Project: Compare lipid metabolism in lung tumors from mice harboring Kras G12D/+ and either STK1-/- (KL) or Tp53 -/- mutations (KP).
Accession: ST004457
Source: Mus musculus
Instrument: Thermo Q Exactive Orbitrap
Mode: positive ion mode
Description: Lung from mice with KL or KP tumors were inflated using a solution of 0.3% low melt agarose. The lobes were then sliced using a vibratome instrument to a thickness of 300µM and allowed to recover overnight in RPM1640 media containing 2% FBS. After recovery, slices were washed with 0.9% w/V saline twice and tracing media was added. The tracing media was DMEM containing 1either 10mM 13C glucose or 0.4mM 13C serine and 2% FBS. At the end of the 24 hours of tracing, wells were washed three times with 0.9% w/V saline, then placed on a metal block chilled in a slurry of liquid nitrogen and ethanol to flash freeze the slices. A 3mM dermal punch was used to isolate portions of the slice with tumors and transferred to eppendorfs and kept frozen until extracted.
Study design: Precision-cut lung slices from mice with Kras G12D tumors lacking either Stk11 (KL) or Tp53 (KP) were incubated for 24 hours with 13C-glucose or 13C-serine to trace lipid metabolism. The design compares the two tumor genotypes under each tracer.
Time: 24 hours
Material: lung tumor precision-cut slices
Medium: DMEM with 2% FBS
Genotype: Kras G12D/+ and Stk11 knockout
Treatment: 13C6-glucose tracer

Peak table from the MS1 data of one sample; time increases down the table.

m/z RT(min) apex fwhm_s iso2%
574.339 6.87 2.7e6 5 6
454.329 6.87 1.7e6 5 -
448.342 6.87 1.5e6 6 4
592.350 6.87 1.5e6 5 6
458.347 6.87 9.8e5 6 -
614.332 6.87 9.3e5 5 -
485.334 6.88 9.0e5 5 -
482.324 6.89 6.0e6 6 4
509.337 6.89 2.4e6 6 4
305.268 6.89 1.7e6 5 -
504.306 6.89 1.0e6 5 -
556.441 6.91 1.0e6 5 7
517.329 6.93 2.7e6 8 5
478.292 6.93 2.4e6 6 4
524.274 6.95 2.0e6 5 -
382.262 6.95 1.2e6 5 4
548.274 6.95 1.1e6 5 6
529.302 6.95 9.2e5 6 -
348.274 6.96 1.1e6 5 -
505.302 6.96 9.3e5 5 -
445.308 6.97 4.7e6 5 3
414.321 6.97 6.8e5 6 -
467.290 6.97 6.7e5 5 -
311.294 6.97 1.9e6 6 -
326.378 6.99 5.2e6 9 3
261.242 6.99 1.2e6 5 -
504.334 7.00 3.2e6 5 6
486.323 7.00 3.0e6 5 3
512.415 7.00 1.5e6 5 6
332.320 7.00 1.3e6 6 11
526.315 7.00 1.2e6 5 -
468.313 7.00 9.9e5 5 -
545.333 7.01 1.2e6 7 -
590.321 7.02 5.9e6 6 6
571.349 7.02 5.7e6 5 5
593.331 7.02 8.0e5 6 -
558.295 7.03 8.0e5 6 -
579.387 7.03 6.2e5 5 -
582.295 7.04 6.7e5 6 -
569.332 7.04 1.2e6 6 -
650.402 7.07 1.4e6 7 16
350.305 7.08 1.6e6 9 -
390.297 7.08 1.5e6 7 -
694.464 7.08 8.5e5 5 9
368.315 7.09 6.3e6 8 3
548.274 7.09 2.2e6 6 6
468.389 7.09 1.9e6 6 5
427.364 7.09 9.0e5 7 -
570.355 7.10 1.5e6 5 -
624.386 7.10 1.1e6 6 11
636.386 7.10 1.1e6 7 -
478.292 7.11 5.4e6 5 4
529.302 7.11 1.9e6 5 5
505.301 7.11 1.9e6 5 5
481.302 7.11 7.8e5 5 -
524.274 7.11 2.8e6 7 -
510.386 7.11 1.3e6 6 -
405.263 7.11 9.7e5 5 -
508.379 7.12 1.2e6 6 -
422.323 7.12 9.5e5 6 -
506.372 7.12 8.5e5 6 -
505.369 7.12 8.1e5 5 -
521.331 7.13 2.1e6 8 4
511.389 7.13 2.0e6 6 -
509.382 7.13 1.9e6 6 -
534.295 7.13 1.7e6 7 -
513.396 7.13 1.5e6 5 -
508.339 7.13 1.4e6 7 -
555.387 7.13 1.3e6 6 -
507.375 7.13 1.2e6 6 -
515.402 7.13 6.5e5 6 -
478.328 7.13 6.4e5 6 -
424.363 7.16 2.3e6 5 4
638.402 7.16 1.9e6 6 8
307.333 7.17 2.6e6 10 -
289.323 7.17 2.3e6 10 -
300.289 7.19 3.8e6 9 2
546.355 7.19 1.3e6 6 -
528.308 7.19 1.2e6 5 -
402.357 7.20 1.2e6 7 -
282.279 7.21 3.7e6 8 2
454.292 7.23 4.9e6 6 4
313.273 7.23 1.1e6 8 -
476.274 7.23 7.9e5 5 -
457.302 7.24 1.2e6 5 -
676.417 7.24 1.1e6 7 -
381.335 7.24 7.5e5 7 -
351.229 7.24 6.8e6 5 2
580.360 7.24 6.6e6 6 5
329.247 7.24 1.3e6 5 -
634.368 7.24 1.2e6 5 7
583.370 7.24 8.2e5 6 -
373.211 7.24 6.9e5 5 -
421.339 7.25 1.8e6 4 13
665.423 7.25 7.7e5 4 -
597.386 7.26 1.8e6 6 7
363.310 7.26 1.5e6 5 -
648.384 7.26 1.4e6 5 7
660.467 7.26 9.6e5 4 14
296.294 7.26 6.5e5 5 -
380.336 7.27 1.6e6 5 -
258.279 7.27 1.6e6 7 -
336.326 7.27 1.3e6 9 -
623.316 7.27 1.2e6 4 7
573.365 7.27 9.8e5 4 11
592.337 7.27 9.3e5 4 -
570.355 7.28 5.0e6 4 7
583.323 7.28 4.2e6 5 9
601.334 7.28 2.3e6 4 7
284.331 7.28 6.2e5 17 -
586.333 7.29 1.0e6 5 15
341.304 7.29 8.2e5 7 -
608.392 7.30 9.2e5 7 -
666.433 7.31 9.2e5 7 -
505.369 7.32 1.9e6 6 -
444.368 7.32 7.9e5 12 26
513.396 7.33 4.9e6 6 -
507.375 7.33 3.4e6 6 -
506.372 7.33 2.5e6 6 -
478.329 7.33 1.6e6 5 11
511.389 7.34 5.7e6 6 -
509.382 7.34 5.2e6 6 -
508.379 7.34 3.6e6 6 -
510.385 7.34 3.2e6 6 -
515.402 7.34 1.8e6 7 -
504.364 7.34 1.7e6 6 -
515.312 7.34 1.2e6 6 -
503.361 7.35 1.3e6 6 -
404.315 7.35 1.3e6 5 -
526.313 7.36 3.3e6 10 6
521.331 7.37 4.3e6 10 7
322.274 7.37 1.3e6 5 -
370.331 7.37 7.7e5 6 -
525.364 7.38 2.3e6 7 7
426.357 7.38 6.3e6 7 5
528.307 7.38 3.1e6 6 -
534.295 7.38 3.1e6 10 -
546.355 7.39 2.8e6 6 -
319.284 7.39 1.5e6 6 -
555.387 7.40 2.0e6 11 -
336.310 7.40 6.4e5 6 -
309.349 7.41 2.0e6 14 -
315.174 7.41 1.6e6 6 6
336.325 7.42 3.5e6 7 4
622.407 7.43 4.4e6 9 7
513.318 7.43 6.4e5 5 -
476.274 7.44 3.0e6 6 -
302.305 7.44 2.6e6 12 3
475.297 7.44 1.9e6 5 -
620.391 7.44 9.5e5 7 -
492.324 7.44 7.8e5 5 -
479.284 7.44 7.2e5 6 -
622.371 7.44 6.1e5 8 -
288.252 7.44 6.0e5 5 -
285.242 7.45 1.0e6 7 -
436.281 7.45 6.4e5 6 -
303.252 7.45 6.1e5 5 -
680.449 7.45 1.4e6 5 9
674.483 7.46 1.6e6 6 13
504.308 7.47 9.2e5 6 8
480.308 7.48 2.8e6 6 4
409.331 7.49 1.9e6 5 4
360.362 7.49 1.6e6 11 -
679.438 7.49 9.8e5 6 -
326.305 7.49 8.2e5 5 -
308.294 7.49 6.7e5 5 -
688.499 7.50 6.7e5 5 -
275.258 7.51 1.4e6 5 -
636.387 7.52 7.8e5 9 -
433.331 7.52 7.5e5 5 -
636.423 7.53 1.9e6 10 -
374.302 7.55 3.3e6 6 -
411.369 7.56 2.1e6 7 -
286.310 7.56 1.4e6 8 15
335.294 7.56 8.8e5 6 -
462.297 7.56 8.7e5 5 -
340.321 7.58 4.7e6 5 2
547.347 7.58 1.9e6 6 7
572.370 7.58 1.0e6 5 11
695.468 7.58 8.0e5 5 14
560.311 7.58 7.6e5 6 -
362.302 7.58 6.6e5 5 -
515.387 7.59 4.4e6 5 5
638.439 7.59 1.3e6 5 8
646.407 7.60 9.7e5 12 -
435.346 7.60 7.3e5 6 -
537.368 7.60 6.4e5 7 -
417.336 7.61 2.5e6 6 4
457.328 7.61 1.4e6 8 -
399.325 7.62 1.2e6 6 -
379.238 7.63 1.9e6 5 -
362.211 7.63 7.9e5 5 -
250.086 7.63 7.8e5 5 -
716.551 7.63 7.7e5 5 8
578.381 7.65 6.6e5 7 -
716.448 7.65 6.2e5 10 -
597.520 7.65 7.4e5 6 -
348.289 7.66 4.0e6 5 4
510.355 7.66 1.6e6 9 6
688.499 7.67 5.5e6 5 10
353.245 7.67 3.2e6 5 -
693.454 7.68 5.4e6 5 -
502.290 7.68 2.3e6 6 3
530.324 7.68 1.4e6 5 -
483.318 7.68 1.0e6 5 9
509.345 7.68 8.4e5 5 -
522.319 7.68 8.1e5 6 -
619.502 7.68 7.7e5 6 8
403.305 7.69 5.4e6 5 3
704.447 7.69 5.0e6 5 8
473.340 7.69 1.7e6 5 -
653.448 7.69 1.3e6 10 -
532.337 7.69 7.3e5 5 -
566.381 7.70 7.2e5 6 -
365.277 7.70 6.9e5 9 16
355.252 7.70 6.1e5 6 -
351.250 7.71 4.8e6 5 3
329.268 7.71 2.4e6 7 -
354.260 7.71 2.0e6 5 7
672.421 7.71 1.1e6 9 -
672.525 7.71 9.3e5 5 10
344.261 7.71 6.5e5 12 -
332.278 7.72 1.1e6 6 -
602.370 7.72 8.0e5 5 21
301.211 7.72 2.1e6 7 -
311.258 7.72 9.4e5 6 -
429.318 7.72 6.9e5 5 -
580.397 7.74 1.3e6 6 -
536.334 7.74 1.2e6 6 -
317.247 7.75 1.3e6 5 -
269.247 7.75 1.1e6 5 -
405.263 7.75 9.1e5 8 -
388.302 7.76 4.5e6 4 2
385.292 7.76 1.8e6 4 9
572.371 7.77 3.1e6 6 8
366.320 7.77 3.0e6 5 -
363.310 7.77 1.1e6 5 9
575.381 7.77 1.0e6 6 22
594.353 7.77 8.2e5 5 9
628.499 7.79 1.2e6 6 8
389.268 7.80 1.5e6 5 -
660.423 7.80 1.4e6 6 -
410.293 7.80 8.6e5 5 -
356.315 7.80 6.3e5 6 -
537.368 7.81 6.4e6 5 6
532.337 7.81 1.2e6 5 6
514.380 7.81 1.1e6 6 -
510.355 7.82 5.5e6 6 5
485.369 7.83 1.0e6 6 -
513.365 7.83 7.8e5 6 -
556.397 7.85 1.4e6 6 7
578.379 7.85 6.3e5 6 -
530.324 7.86 4.0e6 5 -
327.231 7.86 1.8e6 5 -
532.365 7.86 1.4e6 5 5
514.355 7.86 1.1e6 5 -
554.347 7.86 7.0e5 4 -
552.306 7.86 6.7e5 5 -
584.473 7.88 1.5e6 5 6
518.405 7.88 1.1e6 6 -
417.332 7.88 8.6e5 6 -
548.371 7.89 2.4e6 5 9
355.282 7.89 1.0e6 8 -
495.321 7.92 9.5e5 7 -
371.326 7.92 9.2e5 37 -
443.323 7.92 7.0e5 5 -
460.279 7.93 5.9e6 7 3
462.295 7.93 1.2e6 7 -
403.284 7.93 7.4e5 6 -
379.284 7.95 1.3e6 5 -
313.273 7.95 9.2e5 10 -
305.247 7.95 7.4e5 7 -
482.261 7.95 6.4e5 8 -
401.266 7.96 7.0e5 5 -
554.175 7.96 7.0e5 5 26
540.447 7.97 1.5e6 5 6
338.341 7.99 1.2e6 6 -
327.227 7.99 7.5e5 3 -
506.361 8.00 1.1e6 7 -
508.376 8.06 2.6e6 6 5
546.353 8.07 4.1e6 6 -
527.380 8.08 3.5e6 5 9
549.363 8.08 6.0e5 5 12
684.396 8.10 7.9e5 13 -
1290.629 8.11 2.9e6 4 33
1295.584 8.11 1.4e6 4 31
947.553 8.11 1.3e6 5 19
669.330 8.11 9.7e5 5 10
974.958 8.11 7.6e5 4 -
697.360 8.12 4.9e6 6 7
675.260 8.12 1.4e6 6 6
972.480 8.12 1.4e6 4 -
656.808 8.12 1.1e6 4 -
686.357 8.12 9.8e5 5 10
581.242 8.12 7.6e5 5 7
1273.602 8.12 6.7e5 5 31
696.353 8.13 5.0e6 6 -
730.566 8.13 1.0e6 5 13
716.530 8.14 7.3e5 6 12
686.438 8.14 7.2e5 6 -
678.470 8.16 1.2e6 9 10
608.392 8.18 1.7e6 6 6
504.306 8.18 8.8e5 5 4
622.408 8.19 3.1e6 7 8
686.541 8.20 1.1e6 5 9
676.454 8.27 1.0e6 8 -
580.360 8.28 1.4e6 6 8
642.514 8.29 1.4e6 5 7
583.418 8.30 9.0e5 5 -
549.362 8.31 4.4e6 5 8
1047.734 8.31 3.5e6 4 21
562.326 8.31 2.4e6 6 7
1069.715 8.31 1.1e6 4 20
1050.744 8.31 1.1e6 4 22
604.311 8.32 7.2e5 6 -
686.438 8.35 1.1e6 6 -
598.488 8.38 1.4e6 5 -
703.538 8.39 8.7e5 7 9
504.306 8.41 3.7e6 6 5
963.641 8.41 2.5e6 5 18
700.454 8.41 1.2e6 5 9
985.623 8.41 1.1e6 5 17
526.287 8.41 6.6e5 8 9
680.449 8.42 2.6e6 5 9
523.324 8.42 1.9e6 6 -
660.505 8.43 7.5e5 5 9
669.332 8.44 9.3e5 5 9
665.460 8.44 8.7e5 5 -
686.554 8.46 7.1e5 5 12
554.463 8.48 1.2e6 5 8
550.387 8.50 1.5e6 6 7
716.531 8.52 1.3e6 5 12
721.487 8.52 1.1e6 6 13
543.419 8.56 1.7e6 5 5
600.403 8.58 6.2e5 5 13
510.437 8.59 7.8e5 5 6
678.471 8.61 1.4e6 16 10
830.555 8.76 8.3e5 7 7
508.376 8.79 2.5e6 6 3
565.400 8.79 2.1e6 6 6
809.678 8.79 6.2e5 4 10
538.387 8.80 1.1e6 5 5
628.195 8.81 1.1e6 5 28
508.412 8.81 1.0e6 5 -
510.392 8.82 2.2e6 6 4
699.497 8.87 6.5e5 5 9
523.353 8.88 6.5e5 6 -
501.372 8.89 1.4e6 6 6
654.332 8.94 6.1e5 5 8
828.539 8.99 1.1e6 12 -
552.402 9.26 1.0e6 6 8
790.559 9.29 2.2e6 16 13
619.613 9.44 1.3e6 4 8
788.543 9.51 3.3e6 6 -
702.213 9.54 1.0e6 5 40
557.209 9.59 4.1e6 5 4
789.547 9.62 1.5e6 12 -
823.657 9.67 1.8e6 4 17
604.433 9.68 8.0e5 6 9
814.559 9.78 8.6e5 25 -
748.548 9.78 9.6e5 7 6
803.543 9.82 2.9e6 4 14
798.587 9.82 7.8e5 4 11
606.476 9.84 2.0e6 5 5
673.589 9.91 9.1e5 35 15
746.532 9.94 2.0e6 8 -
775.567 10.08 6.3e5 16 -
711.646 10.08 6.2e5 4 12
759.929 10.08 6.1e5 6 -
928.735 10.09 9.7e5 47 -
879.740 10.09 7.6e5 40 20
510.451 10.10 1.4e6 6 25
1540.833 10.10 6.8e5 5 36
657.234 10.11 2.2e6 5 7
862.624 10.11 1.2e6 6 16
580.433 10.13 1.9e6 6 9
521.456 10.13 1.6e6 6 8
776.231 10.16 9.7e5 5 45
694.501 10.16 7.5e5 6 14
697.511 10.16 6.8e5 5 17
772.547 10.19 3.3e6 8 -
749.542 10.19 9.6e5 6 -
810.527 10.19 7.2e5 10 49
775.490 10.19 6.8e5 6 14
823.567 10.19 6.7e5 8 -
606.448 10.22 3.7e6 6 8
774.564 10.24 1.5e6 16 -
814.558 10.24 9.0e5 12 -
545.455 10.24 7.1e5 5 -
722.532 10.25 6.5e5 5 18
820.547 10.26 2.3e6 5 -
1153.718 10.26 7.5e5 5 29
564.401 10.26 7.6e5 5 -
547.471 10.33 4.9e6 9 8
796.547 10.33 3.9e6 6 -
550.481 10.33 9.1e5 7 -
741.466 10.33 6.5e5 11 -
867.516 10.33 6.1e6 5 16
831.494 10.33 4.0e6 5 14
890.562 10.33 2.2e6 5 -
